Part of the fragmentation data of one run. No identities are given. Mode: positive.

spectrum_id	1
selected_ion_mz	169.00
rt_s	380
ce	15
(123.078, 54.5);
(114.087, 63.0);
(112.961, 54.3);
(89.879, 51.4);
(88.959, 63.0);
(74.033, 67.4);
(62.919, 100.0);
(60.090, 78.3);
(60.028, 54.3);
(52.017, 65.2)
$$$$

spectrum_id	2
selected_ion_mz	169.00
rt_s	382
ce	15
(135.894, 94.6);
(129.032, 90.9);
(124.023, 94.6);
(116.141, 88.3);
(98.096, 94.6);
(94.045, 65.5);
(92.908, 65.7);
(73.064, 63.0);
(71.038, 63.0);
(64.006, 100.0)
$$$$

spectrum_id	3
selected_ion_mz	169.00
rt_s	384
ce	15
(139.066, 83.8);
(132.152, 86.5);
(128.048, 100.0);
(125.959, 86.5);
(123.057, 83.2);
(107.084, 83.8);
(85.079, 81.1);
(73.977, 78.4);
(60.024, 78.4);
(59.071, 78.4)
$$$$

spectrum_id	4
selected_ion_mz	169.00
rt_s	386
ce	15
(149.047, 72.7);
(147.875, 87.9);
(136.999, 66.7);
(134.909, 84.9);
(125.043, 93.9);
(113.053, 75.8);
(87.998, 87.9);
(63.934, 66.8);
(60.017, 100.0);
(56.926, 84.9)
$$$$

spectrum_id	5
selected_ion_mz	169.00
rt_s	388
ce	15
(143.076, 100.0);
(116.886, 85.6);
(104.106, 56.2);
(100.027, 58.5);
(99.853, 56.2);
(99.064, 58.8);
(64.959, 53.5);
(58.993, 61.5);
(58.946, 71.2);
(54.941, 53.5)
$$$$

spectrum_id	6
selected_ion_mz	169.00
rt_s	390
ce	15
(162.004, 71.2);
(157.905, 100.0);
(155.888, 60.0);
(145.899, 63.3);
(123.008, 100.0);
(110.923, 100.0);
(100.936, 63.3);
(83.091, 99.2);
(73.064, 59.7);
(50.945, 67.2)
$$$$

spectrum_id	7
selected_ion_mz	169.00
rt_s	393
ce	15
(161.977, 73.3);
(151.809, 63.3);
(141.072, 60.0);
(130.899, 60.0);
(91.117, 100.0);
(83.993, 96.7);
(81.104, 70.0);
(73.995, 67.3);
(70.068, 60.0);
(64.031, 60.0)
$$$$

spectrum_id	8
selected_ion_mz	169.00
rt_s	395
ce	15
(162.870, 66.9);
(126.990, 100.0);
(125.094, 97.2);
(122.970, 88.0);
(119.883, 85.4);
(116.924, 70.7);
(112.063, 85.4);
(77.899, 67.7);
(71.939, 56.0);
(63.926, 63.8)
$$$$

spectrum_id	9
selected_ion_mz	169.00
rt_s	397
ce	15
(165.135, 100.0);
(161.035, 62.0);
(136.147, 64.5);
(130.047, 87.5);
(114.878, 65.6);
(97.122, 96.9);
(88.003, 93.8);
(85.926, 75.0);
(65.932, 93.8);
(63.080, 96.9)
$$$$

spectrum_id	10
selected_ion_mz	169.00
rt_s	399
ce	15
(166.062, 65.6);
(165.135, 90.6);
(134.929, 59.4);
(124.056, 71.9);
(97.119, 59.2);
(95.052, 100.0);
(87.081, 59.4);
(77.028, 90.6);
(63.981, 93.8);
(59.040, 96.8)
$$$$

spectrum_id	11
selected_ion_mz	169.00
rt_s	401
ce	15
(166.985, 88.4);
(166.200, 67.4);
(160.183, 69.8);
(137.987, 67.4);
(135.863, 62.8);
(132.164, 65.1);
(115.056, 55.8);
(73.877, 69.8);
(62.924, 76.8);
(60.069, 100.0)
$$$$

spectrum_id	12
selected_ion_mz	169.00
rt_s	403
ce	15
(166.840, 50.0);
(160.939, 68.2);
(160.084, 65.9);
(128.049, 45.5);
(108.047, 45.7);
(102.909, 43.9);
(78.915, 50.0);
(64.009, 65.9);
(60.026, 43.2);
(59.998, 100.0)
$$$$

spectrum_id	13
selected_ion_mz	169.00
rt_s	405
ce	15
(146.172, 85.3);
(142.855, 70.2);
(140.959, 100.0);
(98.958, 91.2);
(78.935, 55.9);
(74.949, 95.7);
(73.965, 55.9);
(62.041, 88.2);
(54.932, 62.1);
(50.073, 55.9)
$$$$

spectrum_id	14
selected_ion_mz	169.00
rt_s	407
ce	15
(165.867, 93.8);
(151.899, 71.9);
(136.827, 96.9);
(123.050, 100.0);
(84.960, 90.6);
(82.058, 93.8);
(73.106, 87.5);
(69.909, 66.6);
(67.977, 90.6);
(54.038, 87.5)
$$$$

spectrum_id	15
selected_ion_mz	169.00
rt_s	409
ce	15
(130.103, 85.3);
(120.880, 56.7);
(119.154, 59.3);
(115.022, 57.1);
(111.116, 85.3);
(102.103, 85.3);
(93.085, 85.3);
(79.054, 84.9);
(76.021, 88.2);
(71.903, 100.0)
$$$$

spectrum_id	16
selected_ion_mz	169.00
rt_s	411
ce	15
(162.013, 96.8);
(143.058, 93.6);
(135.973, 90.3);
(134.897, 100.0);
(123.117, 93.6);
(120.135, 90.3);
(111.873, 93.6);
(75.039, 77.1);
(74.101, 96.8);
(53.082, 83.2)
$$$$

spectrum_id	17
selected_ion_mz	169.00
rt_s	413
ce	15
(160.994, 59.4);
(134.167, 100.0);
(125.033, 62.5);
(109.047, 93.8);
(106.085, 68.8);
(98.101, 90.6);
(80.033, 90.6);
(78.008, 93.8);
(68.053, 59.4);
(60.994, 59.4)
$$$$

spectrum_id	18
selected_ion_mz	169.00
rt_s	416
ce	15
(162.132, 60.4);
(136.134, 68.4);
(127.858, 79.0);
(126.050, 81.6);
(120.105, 76.3);
(107.143, 79.0);
(91.003, 84.2);
(82.969, 81.5);
(69.017, 100.0);
(65.088, 65.8)
$$$$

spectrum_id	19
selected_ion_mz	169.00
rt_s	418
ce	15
(166.809, 71.8);
(160.186, 76.9);
(141.041, 69.2);
(138.821, 100.0);
(136.152, 76.9);
(114.144, 76.9);
(70.955, 76.7);
(69.086, 74.4);
(63.073, 71.8);
(55.929, 74.4)
$$$$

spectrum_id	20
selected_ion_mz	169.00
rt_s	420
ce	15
(146.841, 48.8);
(142.988, 73.2);
(138.166, 73.2);
(115.984, 70.8);
(105.907, 100.0);
(96.949, 75.6);
(96.902, 70.8);
(91.906, 73.2);
(78.892, 63.6);
(57.924, 68.3)
$$$$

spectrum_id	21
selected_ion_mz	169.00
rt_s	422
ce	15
(133.161, 67.1);
(121.896, 72.9);
(121.151, 87.5);
(99.930, 90.3);
(89.979, 81.6);
(73.984, 84.5);
(70.101, 100.0);
(68.076, 90.1);
(57.018, 84.5);
(54.050, 84.5)
$$$$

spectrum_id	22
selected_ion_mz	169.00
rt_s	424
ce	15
(145.835, 84.9);
(141.822, 75.1);
(131.934, 93.9);
(129.158, 84.9);
(110.003, 87.9);
(108.062, 87.9);
(75.092, 87.9);
(74.919, 90.9);
(62.018, 100.0);
(52.988, 87.9)
$$$$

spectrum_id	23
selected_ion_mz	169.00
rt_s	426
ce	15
(159.899, 91.2);
(142.094, 91.2);
(132.854, 91.2);
(129.903, 99.4);
(121.913, 100.0);
(117.115, 96.9);
(109.924, 70.6);
(100.079, 79.4);
(93.101, 91.2);
(63.913, 94.1)
$$$$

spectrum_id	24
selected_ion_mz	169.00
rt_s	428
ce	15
(116.907, 56.1);
(98.016, 56.1);
(91.107, 59.0);
(90.859, 59.8);
(86.912, 56.1);
(84.035, 94.4);
(80.109, 91.5);
(73.940, 100.0);
(71.963, 56.1);
(70.886, 79.7)
$$$$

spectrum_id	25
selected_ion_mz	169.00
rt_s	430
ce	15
(154.081, 58.8);
(141.067, 64.3);
(136.119, 55.9);
(132.010, 88.2);
(130.090, 85.6);
(127.044, 100.0);
(126.931, 55.9);
(66.901, 64.7);
(66.050, 61.8);
(60.892, 82.4)
$$$$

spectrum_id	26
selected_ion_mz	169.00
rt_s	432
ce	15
(142.107, 97.0);
(139.817, 97.0);
(128.141, 90.9);
(111.036, 93.9);
(106.123, 100.0);
(98.967, 87.9);
(82.026, 93.8);
(76.026, 86.9);
(71.057, 96.7);
(69.961, 87.8)
$$$$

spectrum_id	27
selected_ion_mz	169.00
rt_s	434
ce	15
(155.865, 97.1);
(145.151, 100.0);
(118.847, 73.7);
(96.121, 85.7);
(87.117, 54.3);
(74.996, 85.7);
(69.043, 86.0);
(68.880, 70.5);
(68.059, 82.9);
(68.005, 85.7)
$$$$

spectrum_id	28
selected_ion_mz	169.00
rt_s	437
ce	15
(164.184, 100.0);
(156.863, 70.4);
(145.093, 60.1);
(113.985, 77.4);
(100.060, 93.6);
(75.001, 95.6);
(72.078, 58.1);
(64.972, 70.9);
(53.920, 58.1);
(52.917, 58.1)
$$$$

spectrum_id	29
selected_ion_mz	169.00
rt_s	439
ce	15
(163.047, 84.9);
(137.872, 90.9);
(136.062, 100.0);
(135.147, 90.9);
(123.989, 100.0);
(101.915, 87.9);
(85.995, 87.9);
(84.969, 87.5);
(80.014, 84.9);
(76.041, 93.9)
$$$$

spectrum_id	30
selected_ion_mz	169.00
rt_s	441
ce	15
(156.887, 90.6);
(153.071, 93.8);
(132.119, 96.9);
(125.986, 96.9);
(125.958, 90.6);
(118.094, 100.0);
(81.027, 96.8);
(73.061, 65.6);
(73.034, 93.8);
(54.895, 93.8)
$$$$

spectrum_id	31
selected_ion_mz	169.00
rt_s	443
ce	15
(143.851, 79.0);
(131.862, 52.6);
(130.918, 50.0);
(124.078, 100.0);
(100.029, 79.0);
(92.956, 50.0);
(92.093, 50.0);
(88.889, 76.3);
(64.020, 50.0);
(51.042, 52.6)
$$$$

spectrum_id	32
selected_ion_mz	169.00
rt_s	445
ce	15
(136.180, 70.6);
(129.953, 100.0);
(128.050, 62.4);
(125.076, 88.2);
(102.919, 88.2);
(97.092, 64.2);
(96.961, 88.2);
(89.047, 85.3);
(86.051, 97.1);
(84.905, 85.3)
$$$$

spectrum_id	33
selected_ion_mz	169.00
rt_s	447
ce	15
(162.986, 44.4);
(160.027, 53.3);
(153.072, 100.0);
(149.047, 46.2);
(137.020, 71.1);
(136.135, 57.8);
(116.882, 44.4);
(95.061, 46.7);
(84.907, 44.9);
(81.049, 49.5)
$$$$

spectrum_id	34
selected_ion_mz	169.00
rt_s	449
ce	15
(138.136, 71.4);
(134.150, 71.4);
(129.089, 69.0);
(116.894, 71.4);
(110.047, 52.4);
(105.114, 73.8);
(100.877, 69.0);
(92.022, 100.0);
(85.041, 76.2);
(65.976, 54.4)
$$$$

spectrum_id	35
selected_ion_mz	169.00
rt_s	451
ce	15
(161.165, 90.6);
(161.063, 87.5);
(152.825, 59.4);
(134.870, 59.4);
(111.119, 59.4);
(108.124, 87.5);
(95.113, 62.5);
(95.083, 100.0);
(66.978, 59.4);
(54.942, 59.4)
$$$$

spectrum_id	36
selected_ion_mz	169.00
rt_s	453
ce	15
(154.079, 77.1);
(151.061, 97.1);
(140.083, 94.3);
(140.072, 85.7);
(137.144, 100.0);
(110.012, 74.3);
(96.985, 91.4);
(74.928, 88.6);
(72.053, 87.6);
(68.074, 94.3)
$$$$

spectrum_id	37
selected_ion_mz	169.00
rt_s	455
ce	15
(162.872, 50.0);
(148.850, 52.5);
(142.066, 100.0);
(115.054, 70.0);
(98.977, 75.0);
(83.875, 50.0);
(80.959, 75.0);
(65.053, 53.7);
(64.932, 87.5);
(62.886, 75.0)
$$$$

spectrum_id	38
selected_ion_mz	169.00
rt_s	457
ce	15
(167.089, 78.1);
(160.957, 96.9);
(151.028, 58.8);
(130.980, 59.4);
(126.978, 62.5);
(77.910, 100.0);
(75.894, 93.8);
(73.891, 56.2);
(70.031, 59.4);
(60.015, 56.2)
$$$$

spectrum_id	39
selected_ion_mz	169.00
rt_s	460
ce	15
(167.171, 67.7);
(135.829, 93.6);
(96.938, 61.3);
(93.897, 96.8);
(91.111, 100.0);
(85.051, 61.3);
(69.036, 61.3);
(63.982, 100.0);
(61.988, 61.3);
(58.046, 61.3)
$$$$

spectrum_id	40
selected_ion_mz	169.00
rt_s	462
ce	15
(160.096, 42.6);
(129.032, 34.0);
(115.053, 100.0);
(109.911, 49.4);
(95.085, 32.3);
(85.932, 32.3);
(72.962, 32.3);
(71.882, 57.7);
(63.064, 49.4);
(59.960, 32.3)
$$$$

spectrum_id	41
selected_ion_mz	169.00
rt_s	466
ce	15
(154.077, 100.0);
(142.066, 100.0);
(120.091, 85.7);
(114.855, 85.7);
(93.997, 88.6);
(67.897, 88.6);
(64.917, 82.9);
(61.926, 80.0);
(60.932, 85.7);
(58.924, 91.4)
$$$$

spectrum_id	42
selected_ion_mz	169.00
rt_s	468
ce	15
(130.888, 66.7);
(127.109, 60.0);
(105.126, 59.3);
(104.923, 59.4);
(98.084, 60.0);
(96.126, 96.7);
(73.965, 63.3);
(58.025, 59.2);
(54.995, 100.0);
(54.945, 60.0)
$$$$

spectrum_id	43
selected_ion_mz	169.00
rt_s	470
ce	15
(160.171, 61.8);
(129.834, 58.8);
(117.035, 55.9);
(85.104, 55.9);
(76.999, 55.9);
(75.035, 91.2);
(72.883, 54.3);
(68.962, 59.1);
(61.053, 52.9);
(57.979, 100.0)
$$$$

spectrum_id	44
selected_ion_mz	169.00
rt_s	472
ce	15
(153.067, 84.6);
(140.950, 79.0);
(128.126, 87.5);
(126.149, 81.8);
(97.884, 81.8);
(92.973, 84.6);
(70.025, 84.6);
(61.071, 64.2);
(59.955, 100.0);
(55.917, 77.8)
$$$$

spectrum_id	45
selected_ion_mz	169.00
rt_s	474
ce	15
(121.082, 57.1);
(114.952, 100.0);
(113.040, 91.4);
(101.056, 62.8);
(91.960, 60.0);
(89.012, 71.4);
(74.878, 82.9);
(73.902, 85.7);
(64.994, 91.4);
(56.893, 57.1)
$$$$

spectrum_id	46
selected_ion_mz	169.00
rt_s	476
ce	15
(148.104, 57.6);
(144.834, 57.6);
(141.970, 93.9);
(141.906, 97.0);
(141.134, 57.6);
(137.946, 93.9);
(127.044, 100.0);
(125.070, 75.8);
(119.035, 60.6);
(65.039, 56.5)
$$$$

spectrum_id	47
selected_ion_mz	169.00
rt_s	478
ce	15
(165.147, 63.0);
(162.878, 69.6);
(141.068, 100.0);
(129.864, 63.0);
(128.074, 63.0);
(121.094, 56.5);
(110.115, 63.0);
(98.116, 63.0);
(87.082, 72.1);
(66.018, 63.0)
$$$$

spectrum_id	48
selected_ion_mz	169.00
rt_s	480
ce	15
(150.915, 57.6);
(137.052, 57.6);
(136.037, 97.0);
(124.029, 57.6);
(108.941, 66.7);
(101.950, 100.0);
(101.127, 87.9);
(63.993, 100.0);
(60.066, 93.9);
(50.072, 57.6)
$$$$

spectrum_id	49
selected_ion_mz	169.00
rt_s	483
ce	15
(154.079, 100.0);
(136.853, 90.9);
(115.951, 93.9);
(113.942, 87.9);
(99.009, 93.9);
(95.052, 77.9);
(90.959, 69.7);
(78.048, 90.9);
(64.092, 100.0);
(56.948, 90.9)
$$$$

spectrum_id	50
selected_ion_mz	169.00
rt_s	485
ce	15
(141.833, 97.2);
(140.049, 61.6);
(132.871, 97.2);
(122.896, 90.7);
(116.981, 61.6);
(115.974, 100.0);
(112.116, 73.9);
(74.932, 94.0);
(71.948, 97.2);
(52.988, 72.4)
$$$$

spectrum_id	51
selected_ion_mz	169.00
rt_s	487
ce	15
(163.035, 100.0);
(153.171, 67.3);
(141.068, 96.7);
(126.034, 73.3);
(107.912, 62.2);
(94.893, 66.7);
(84.032, 63.1);
(64.995, 99.8);
(58.946, 96.7);
(57.955, 96.7)
$$$$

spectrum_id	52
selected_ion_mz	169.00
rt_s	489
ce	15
(151.082, 61.0);
(138.045, 49.1);
(95.930, 100.0);
(93.050, 70.8);
(92.983, 53.0);
(86.954, 58.5);
(70.992, 86.7);
(67.954, 79.6);
(66.953, 75.6);
(59.923, 51.5)
$$$$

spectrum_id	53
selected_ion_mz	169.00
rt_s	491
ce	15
(143.062, 66.7);
(122.987, 60.0);
(104.013, 93.3);
(82.080, 56.7);
(72.029, 56.7);
(67.922, 59.5);
(66.006, 100.0);
(55.943, 56.7);
(54.002, 56.7);
(50.075, 66.7)
$$$$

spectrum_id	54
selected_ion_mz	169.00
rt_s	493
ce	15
(166.094, 100.0);
(154.079, 78.4);
(148.165, 78.4);
(136.083, 68.5);
(130.948, 78.4);
(107.109, 97.3);
(105.906, 75.7);
(105.021, 78.4);
(72.966, 86.5);
(65.062, 78.4)
$$$$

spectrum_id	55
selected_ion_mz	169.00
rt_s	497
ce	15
(161.904, 20.8);
(142.180, 20.8);
(135.881, 20.8);
(133.102, 20.5);
(127.914, 29.7);
(115.055, 100.0);
(87.009, 33.5);
(74.905, 18.8);
(72.969, 18.8);
(63.895, 24.8)
$$$$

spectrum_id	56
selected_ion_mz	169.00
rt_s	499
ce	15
(153.074, 67.7);
(152.114, 90.3);
(145.062, 83.9);
(133.139, 100.0);
(133.105, 96.4);
(130.146, 64.5);
(77.079, 77.4);
(64.050, 61.3);
(62.084, 96.8);
(60.974, 93.6)
$$$$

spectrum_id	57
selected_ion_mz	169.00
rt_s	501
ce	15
(152.062, 71.4);
(122.982, 56.3);
(102.957, 88.6);
(97.054, 82.9);
(95.975, 54.3);
(73.966, 82.9);
(72.095, 100.0);
(68.960, 61.3);
(67.075, 60.0);
(60.909, 51.4)
$$$$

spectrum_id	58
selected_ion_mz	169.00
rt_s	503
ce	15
(118.148, 62.1);
(94.082, 65.5);
(85.089, 68.9);
(73.066, 100.0);
(66.923, 71.6);
(63.977, 100.0);
(62.940, 62.5);
(61.994, 62.1);
(55.053, 65.5);
(52.017, 62.1)
$$$$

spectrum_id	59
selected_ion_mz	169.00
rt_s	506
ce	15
(139.069, 71.0);
(105.968, 61.3);
(103.070, 61.3);
(102.126, 61.3);
(92.007, 92.9);
(91.999, 100.0);
(79.871, 100.0);
(79.029, 87.1);
(73.012, 73.0);
(61.953, 96.8)
$$$$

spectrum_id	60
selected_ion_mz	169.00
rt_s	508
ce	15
(116.986, 58.8);
(114.073, 67.6);
(100.857, 61.8);
(99.898, 58.8);
(99.134, 91.2);
(98.061, 100.0);
(87.894, 76.5);
(82.881, 67.6);
(79.959, 91.2);
(60.917, 91.2)
$$$$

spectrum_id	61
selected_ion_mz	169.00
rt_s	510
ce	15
(153.810, 75.7);
(141.071, 82.1);
(132.840, 100.0);
(124.168, 78.8);
(119.883, 60.6);
(94.002, 60.6);
(89.050, 75.7);
(81.936, 69.7);
(68.882, 87.9);
(65.038, 63.6)
$$$$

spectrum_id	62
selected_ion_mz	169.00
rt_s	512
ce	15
(152.817, 71.9);
(144.046, 90.6);
(99.857, 56.2);
(98.095, 93.8);
(98.039, 75.0);
(95.969, 75.0);
(91.971, 100.0);
(85.005, 65.6);
(69.010, 100.0);
(68.985, 62.5)
$$$$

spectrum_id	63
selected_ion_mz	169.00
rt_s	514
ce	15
(159.091, 65.6);
(154.078, 65.6);
(154.065, 68.8);
(135.025, 96.9);
(124.047, 78.1);
(117.985, 100.0);
(116.057, 68.8);
(95.946, 59.4);
(85.113, 59.4);
(61.967, 59.4)
$$$$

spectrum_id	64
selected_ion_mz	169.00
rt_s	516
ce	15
(154.075, 57.5);
(141.069, 100.0);
(129.071, 82.5);
(108.939, 72.5);
(106.997, 72.5);
(95.998, 68.6);
(95.995, 59.8);
(85.977, 72.5);
(73.975, 87.5);
(65.896, 56.0)
$$$$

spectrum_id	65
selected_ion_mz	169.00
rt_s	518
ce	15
(151.065, 79.4);
(126.910, 62.5);
(100.968, 97.1);
(96.867, 91.2);
(94.874, 87.5);
(87.919, 88.2);
(82.969, 85.3);
(75.900, 58.8);
(69.975, 91.2);
(68.922, 100.0)
$$$$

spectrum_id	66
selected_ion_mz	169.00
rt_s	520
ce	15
(157.009, 50.8);
(154.076, 64.2);
(153.068, 100.0);
(152.812, 50.8);
(137.041, 77.5);
(123.872, 82.9);
(75.901, 56.2);
(73.950, 77.5);
(68.883, 50.8);
(61.082, 48.1)
$$$$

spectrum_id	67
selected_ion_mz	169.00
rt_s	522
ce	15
(154.078, 100.0);
(152.158, 33.3);
(142.066, 56.7);
(124.128, 46.7);
(123.081, 35.0);
(115.051, 51.7);
(103.107, 50.0);
(71.977, 33.3);
(65.084, 56.7);
(64.930, 38.3)
$$$$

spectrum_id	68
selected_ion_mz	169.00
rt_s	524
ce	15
(165.970, 70.2);
(136.100, 72.5);
(131.126, 70.2);
(131.009, 74.8);
(105.069, 58.9);
(72.058, 70.2);
(72.003, 70.2);
(54.082, 49.9);
(53.039, 100.0);
(53.021, 53.3)
$$$$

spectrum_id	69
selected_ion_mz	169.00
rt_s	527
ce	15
(154.027, 82.9);
(143.947, 91.4);
(135.098, 68.2);
(127.848, 88.6);
(125.061, 91.4);
(111.149, 100.0);
(106.914, 82.9);
(99.044, 60.0);
(70.952, 85.7);
(61.950, 88.6)
$$$$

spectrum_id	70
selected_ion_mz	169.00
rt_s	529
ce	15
(153.049, 80.7);
(153.009, 96.8);
(134.965, 67.7);
(130.870, 61.3);
(128.971, 90.3);
(118.910, 100.0);
(118.060, 77.4);
(65.983, 61.3);
(64.947, 93.5);
(52.940, 61.3)
$$$$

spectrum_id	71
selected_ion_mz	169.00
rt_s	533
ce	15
(146.820, 59.5);
(146.031, 100.0);
(128.856, 89.3);
(126.104, 78.4);
(91.118, 97.4);
(79.048, 81.2);
(67.973, 75.7);
(67.931, 64.3);
(65.906, 62.8);
(60.934, 51.4)
$$$$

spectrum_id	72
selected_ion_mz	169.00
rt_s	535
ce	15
(164.032, 72.5);
(162.820, 47.5);
(161.921, 60.0);
(154.078, 100.0);
(138.027, 75.0);
(126.025, 67.5);
(110.841, 72.5);
(69.925, 47.5);
(67.015, 47.3);
(50.897, 45.0)
$$$$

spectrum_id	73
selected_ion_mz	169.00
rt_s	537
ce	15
(154.078, 83.2);
(140.950, 95.5);
(122.932, 89.3);
(93.068, 98.3);
(73.963, 100.0);
(70.047, 95.5);
(70.013, 98.5);
(68.033, 89.3);
(67.074, 77.0);
(51.061, 92.4)
$$$$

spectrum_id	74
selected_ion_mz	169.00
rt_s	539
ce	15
(164.809, 52.6);
(155.950, 47.4);
(129.994, 80.7);
(127.060, 35.1);
(99.027, 40.4);
(94.997, 56.2);
(81.072, 100.0);
(69.093, 56.0);
(64.968, 52.6);
(52.919, 35.1)
$$$$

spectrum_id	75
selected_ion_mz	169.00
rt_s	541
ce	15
(149.102, 88.2);
(142.964, 85.3);
(124.128, 88.2);
(106.014, 100.0);
(102.929, 78.9);
(91.968, 91.2);
(85.008, 73.5);
(76.975, 85.3);
(72.940, 88.2);
(61.072, 88.2)
$$$$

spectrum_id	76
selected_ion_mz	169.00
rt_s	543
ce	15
(146.019, 40.0);
(140.866, 59.7);
(131.072, 62.0);
(118.901, 60.0);
(109.069, 100.0);
(108.101, 40.0);
(105.868, 62.0);
(77.109, 58.0);
(67.019, 39.6);
(52.984, 38.0)
$$$$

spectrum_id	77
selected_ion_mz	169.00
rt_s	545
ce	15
(154.082, 100.0);
(137.089, 78.4);
(130.078, 64.8);
(124.914, 78.4);
(118.058, 86.5);
(114.091, 78.4);
(88.880, 75.7);
(80.960, 81.1);
(69.986, 75.7);
(64.010, 86.5)
$$$$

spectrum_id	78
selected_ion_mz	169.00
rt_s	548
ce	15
(162.009, 60.1);
(150.965, 50.0);
(147.810, 70.1);
(144.877, 77.6);
(133.963, 50.0);
(129.165, 50.5);
(119.032, 100.0);
(111.051, 75.1);
(88.928, 52.6);
(60.953, 70.1)
$$$$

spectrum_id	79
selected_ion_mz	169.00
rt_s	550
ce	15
(167.176, 73.1);
(158.946, 74.7);
(132.160, 88.2);
(129.042, 82.4);
(126.141, 91.2);
(119.995, 100.0);
(117.964, 99.3);
(110.095, 67.6);
(91.978, 88.2);
(71.031, 88.2)
$$$$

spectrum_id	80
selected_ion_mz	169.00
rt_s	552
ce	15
(142.058, 75.0);
(134.981, 90.6);
(129.875, 65.6);
(117.914, 90.6);
(114.064, 78.1);
(99.001, 68.8);
(96.085, 90.6);
(69.981, 90.6);
(59.894, 81.6);
(51.058, 100.0)
$$$$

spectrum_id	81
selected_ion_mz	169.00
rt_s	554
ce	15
(154.054, 93.3);
(141.068, 100.0);
(139.898, 66.7);
(116.075, 100.0);
(100.868, 76.7);
(98.001, 63.3);
(96.993, 66.7);
(69.994, 100.0);
(61.093, 66.7);
(61.017, 76.7)
$$$$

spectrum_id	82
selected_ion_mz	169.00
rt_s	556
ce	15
(136.046, 100.0);
(134.132, 80.5);
(118.887, 78.0);
(105.065, 75.6);
(96.114, 70.1);
(95.883, 70.8);
(94.133, 73.2);
(65.998, 65.9);
(63.930, 70.8);
(53.037, 75.6)
$$$$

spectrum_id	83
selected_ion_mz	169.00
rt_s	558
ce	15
(150.120, 83.3);
(136.921, 63.9);
(128.085, 75.0);
(122.865, 86.1);
(115.905, 58.3);
(113.151, 80.6);
(100.942, 77.8);
(97.026, 55.6);
(81.033, 100.0);
(80.037, 83.3)
$$$$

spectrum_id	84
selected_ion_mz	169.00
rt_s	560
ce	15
(164.967, 90.3);
(149.909, 96.8);
(143.129, 82.3);
(129.842, 100.0);
(106.889, 79.2);
(102.016, 100.0);
(69.948, 90.3);
(61.016, 93.6);
(54.915, 93.6);
(51.951, 100.0)
$$$$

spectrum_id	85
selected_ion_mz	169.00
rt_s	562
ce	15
(159.811, 72.3);
(116.026, 100.0);
(107.882, 63.2);
(95.863, 67.5);
(85.939, 63.2);
(79.989, 71.9);
(69.998, 65.4);
(69.937, 63.2);
(65.016, 63.2);
(58.892, 67.5)
$$$$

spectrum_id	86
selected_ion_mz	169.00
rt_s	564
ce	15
(163.172, 91.4);
(143.828, 88.6);
(136.897, 85.7);
(110.015, 88.6);
(105.026, 85.7);
(95.949, 90.8);
(74.888, 100.0);
(70.964, 82.9);
(70.024, 90.4);
(61.088, 85.7)
$$$$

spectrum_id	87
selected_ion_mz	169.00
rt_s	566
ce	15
(141.070, 100.0);
(137.991, 55.0);
(129.941, 77.5);
(98.852, 72.5);
(82.917, 75.0);
(69.991, 82.5);
(69.932, 52.5);
(62.050, 47.5);
(58.982, 55.0);
(51.941, 80.0)
$$$$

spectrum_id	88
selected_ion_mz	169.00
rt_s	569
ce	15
(165.128, 100.0);
(142.051, 76.6);
(122.924, 90.9);
(117.096, 81.8);
(104.087, 87.9);
(101.141, 90.9);
(82.918, 57.6);
(81.925, 90.9);
(72.004, 63.6);
(61.888, 87.9)
$$$$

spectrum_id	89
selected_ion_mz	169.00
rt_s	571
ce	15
(139.163, 50.8);
(137.039, 42.6);
(118.894, 49.0);
(118.846, 34.4);
(73.928, 42.6);
(69.022, 49.2);
(62.090, 45.9);
(59.995, 47.5);
(58.897, 47.5);
(50.033, 100.0)
$$$$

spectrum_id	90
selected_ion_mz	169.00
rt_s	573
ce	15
(164.046, 85.3);
(147.107, 94.1);
(136.946, 97.1);
(119.001, 82.4);
(111.118, 94.1);
(101.083, 85.3);
(92.089, 91.2);
(88.981, 100.0);
(60.914, 91.2);
(54.081, 88.2)
$$$$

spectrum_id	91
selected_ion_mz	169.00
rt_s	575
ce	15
(162.960, 96.8);
(156.893, 96.8);
(131.074, 93.6);
(92.046, 70.9);
(74.062, 100.0);
(73.004, 96.8);
(69.888, 93.6);
(61.930, 100.0);
(61.092, 93.6);
(51.068, 100.0)
$$$$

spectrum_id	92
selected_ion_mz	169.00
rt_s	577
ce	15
(156.878, 66.8);
(136.948, 58.1);
(129.828, 58.1);
(122.931, 58.1);
(97.070, 61.3);
(85.081, 58.1);
(85.048, 100.0);
(69.090, 61.3);
(68.003, 96.8);
(57.011, 58.1)
$$$$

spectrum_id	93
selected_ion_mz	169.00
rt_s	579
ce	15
(138.057, 73.6);
(131.003, 54.3);
(110.100, 57.1);
(98.949, 100.0);
(92.948, 82.9);
(73.055, 78.9);
(65.980, 82.9);
(63.890, 54.3);
(60.922, 51.4);
(59.889, 85.7)
$$$$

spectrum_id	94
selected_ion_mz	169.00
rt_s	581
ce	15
(165.175, 67.3);
(123.857, 90.6);
(119.137, 62.5);
(111.959, 90.6);
(95.001, 90.6);
(90.035, 66.1);
(78.096, 76.0);
(76.049, 100.0);
(73.883, 96.9);
(66.021, 93.8)
$$$$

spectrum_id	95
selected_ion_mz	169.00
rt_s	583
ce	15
(153.072, 72.7);
(149.877, 60.6);
(129.002, 87.9);
(96.980, 87.9);
(83.898, 60.6);
(73.094, 57.6);
(66.933, 57.6);
(66.098, 87.9);
(60.029, 100.0);
(59.980, 89.9)
$$$$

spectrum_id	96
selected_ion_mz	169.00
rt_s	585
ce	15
(163.873, 82.9);
(143.987, 62.8);
(130.070, 60.0);
(127.848, 100.0);
(124.127, 85.7);
(114.008, 60.0);
(99.927, 91.4);
(81.067, 82.9);
(69.921, 65.7);
(64.979, 80.0)
$$$$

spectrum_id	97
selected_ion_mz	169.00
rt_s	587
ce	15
(141.958, 48.6);
(127.149, 43.2);
(127.016, 68.2);
(114.095, 50.0);
(109.144, 100.0);
(102.096, 63.2);
(97.103, 50.0);
(78.954, 52.3);
(71.068, 45.5);
(71.062, 68.2)
$$$$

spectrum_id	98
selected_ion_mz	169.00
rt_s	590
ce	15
(149.150, 96.9);
(130.120, 62.5);
(124.878, 59.4);
(115.913, 71.9);
(113.010, 62.5);
(110.034, 93.8);
(98.859, 71.9);
(95.082, 71.9);
(69.992, 100.0);
(62.007, 96.9)
$$$$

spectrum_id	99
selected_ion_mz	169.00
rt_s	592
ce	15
(163.851, 75.6);
(142.008, 74.7);
(134.139, 76.7);
(124.131, 80.7);
(112.116, 89.4);
(110.073, 75.9);
(84.111, 100.0);
(77.940, 76.7);
(69.878, 76.7);
(64.953, 88.8)
$$$$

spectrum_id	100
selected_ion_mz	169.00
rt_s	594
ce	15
(158.995, 65.5);
(158.189, 65.5);
(150.977, 82.8);
(128.065, 68.4);
(118.853, 65.5);
(113.153, 65.5);
(98.034, 68.9);
(73.874, 100.0);
(66.053, 68.9);
(56.914, 65.5)
$$$$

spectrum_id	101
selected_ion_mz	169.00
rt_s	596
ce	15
(166.153, 96.9);
(143.861, 93.8);
(136.021, 87.5);
(135.173, 100.0);
(124.905, 87.5);
(99.941, 81.2);
(96.912, 90.6);
(95.099, 59.4);
(78.006, 62.5);
(65.080, 90.4)
$$$$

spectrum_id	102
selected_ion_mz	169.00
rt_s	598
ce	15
(163.826, 46.5);
(154.867, 46.5);
(151.845, 100.0);
(148.016, 45.0);
(137.901, 46.7);
(115.998, 44.2);
(95.866, 45.6);
(67.033, 47.7);
(65.081, 44.2);
(62.982, 44.2)
$$$$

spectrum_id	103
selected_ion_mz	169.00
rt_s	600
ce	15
(149.072, 100.0);
(136.119, 76.9);
(128.003, 84.6);
(115.972, 74.4);
(114.882, 48.7);
(90.038, 48.7);
(89.053, 82.0);
(65.092, 53.9);
(64.024, 57.9);
(63.024, 51.3)
$$$$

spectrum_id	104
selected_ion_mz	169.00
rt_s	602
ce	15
(161.908, 100.0);
(145.092, 86.7);
(120.995, 93.3);
(120.952, 90.0);
(118.936, 93.3);
(95.940, 93.3);
(88.984, 96.7);
(76.089, 80.0);
(68.988, 100.0);
(57.040, 87.7)
$$$$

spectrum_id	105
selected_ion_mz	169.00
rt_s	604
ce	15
(128.975, 100.0);
(127.986, 96.8);
(124.977, 61.3);
(116.082, 90.3);
(112.088, 61.3);
(110.144, 61.3);
(107.031, 70.9);
(93.053, 61.3);
(92.011, 64.2);
(87.997, 61.3)
$$$$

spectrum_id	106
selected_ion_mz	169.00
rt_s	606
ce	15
(161.029, 62.0);
(160.909, 56.2);
(147.026, 68.8);
(138.162, 59.4);
(116.026, 55.9);
(109.075, 75.0);
(99.074, 56.1);
(94.078, 100.0);
(87.978, 59.4);
(51.053, 56.2)
$$$$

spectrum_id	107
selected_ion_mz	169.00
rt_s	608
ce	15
(167.073, 88.6);
(132.916, 65.6);
(128.982, 57.1);
(127.028, 63.0);
(105.135, 60.0);
(82.982, 100.0);
(81.883, 68.6);
(71.966, 54.3);
(66.930, 85.6);
(65.999, 57.1)
$$$$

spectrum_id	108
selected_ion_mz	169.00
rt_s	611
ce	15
(166.122, 48.8);
(159.094, 56.1);
(141.879, 100.0);
(134.889, 78.0);
(134.084, 56.1);
(128.982, 47.1);
(115.144, 73.2);
(89.069, 68.3);
(73.029, 70.8);
(63.095, 75.6)
$$$$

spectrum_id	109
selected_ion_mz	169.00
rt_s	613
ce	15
(160.092, 39.7);
(147.037, 28.8);
(144.192, 28.8);
(89.000, 41.1);
(87.904, 39.7);
(83.875, 100.0);
(80.035, 39.5);
(77.107, 38.4);
(55.944, 39.7);
(55.928, 42.5)
$$$$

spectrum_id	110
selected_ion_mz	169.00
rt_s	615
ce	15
(166.847, 66.7);
(158.970, 66.7);
(151.886, 93.9);
(136.847, 64.9);
(124.147, 84.9);
(111.892, 93.9);
(80.054, 69.7);
(76.935, 97.0);
(69.879, 60.6);
(67.969, 100.0)
$$$$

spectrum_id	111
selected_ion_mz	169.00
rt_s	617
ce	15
(137.821, 74.9);
(125.874, 61.3);
(104.029, 96.9);
(101.853, 78.1);
(99.064, 82.6);
(96.970, 62.5);
(86.962, 96.9);
(86.953, 100.0);
(82.021, 100.0);
(63.094, 61.4)
$$$$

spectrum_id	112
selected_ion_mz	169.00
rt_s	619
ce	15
(160.210, 65.7);
(131.018, 57.1);
(128.019, 100.0);
(123.167, 68.6);
(118.961, 54.3);
(105.078, 57.1);
(92.939, 54.3);
(88.034, 85.7);
(61.992, 56.3);
(61.052, 60.0)
$$$$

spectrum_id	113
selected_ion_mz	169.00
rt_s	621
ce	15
(154.065, 67.6);
(145.158, 88.2);
(137.903, 58.8);
(122.897, 93.7);
(91.007, 55.9);
(87.881, 55.9);
(70.912, 55.9);
(68.072, 90.9);
(67.974, 100.0);
(66.049, 55.9)
$$$$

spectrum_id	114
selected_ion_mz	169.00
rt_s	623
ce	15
(122.890, 90.4);
(115.986, 76.5);
(87.974, 88.2);
(86.904, 100.0);
(79.054, 58.8);
(73.907, 96.7);
(69.050, 94.1);
(68.052, 97.1);
(63.009, 58.8);
(51.968, 64.7)
$$$$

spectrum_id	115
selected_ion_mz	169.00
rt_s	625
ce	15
(164.206, 74.2);
(138.069, 64.5);
(130.086, 93.6);
(122.981, 96.8);
(119.136, 58.1);
(95.957, 96.8);
(92.092, 100.0);
(68.087, 58.1);
(64.068, 58.1);
(58.941, 59.5)
$$$$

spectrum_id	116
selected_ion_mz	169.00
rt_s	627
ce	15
(150.873, 76.7);
(128.131, 60.0);
(119.092, 60.0);
(111.980, 100.0);
(104.861, 70.0);
(101.103, 96.7);
(98.007, 70.0);
(76.030, 76.7);
(75.962, 59.1);
(67.053, 66.7)
$$$$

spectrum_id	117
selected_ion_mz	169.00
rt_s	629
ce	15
(160.845, 100.0);
(128.885, 61.8);
(127.873, 58.8);
(122.959, 97.1);
(112.846, 94.1);
(101.051, 85.3);
(84.924, 55.9);
(79.078, 85.3);
(73.104, 90.7);
(60.978, 55.9)
$$$$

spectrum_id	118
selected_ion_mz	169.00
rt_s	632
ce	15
(165.931, 43.7);
(149.927, 100.0);
(137.039, 65.9);
(100.086, 40.3);
(92.118, 47.7);
(87.896, 40.9);
(83.884, 40.8);
(80.036, 45.5);
(78.049, 43.2);
(70.931, 45.5)
$$$$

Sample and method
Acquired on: Waters SYNAPT G2-S
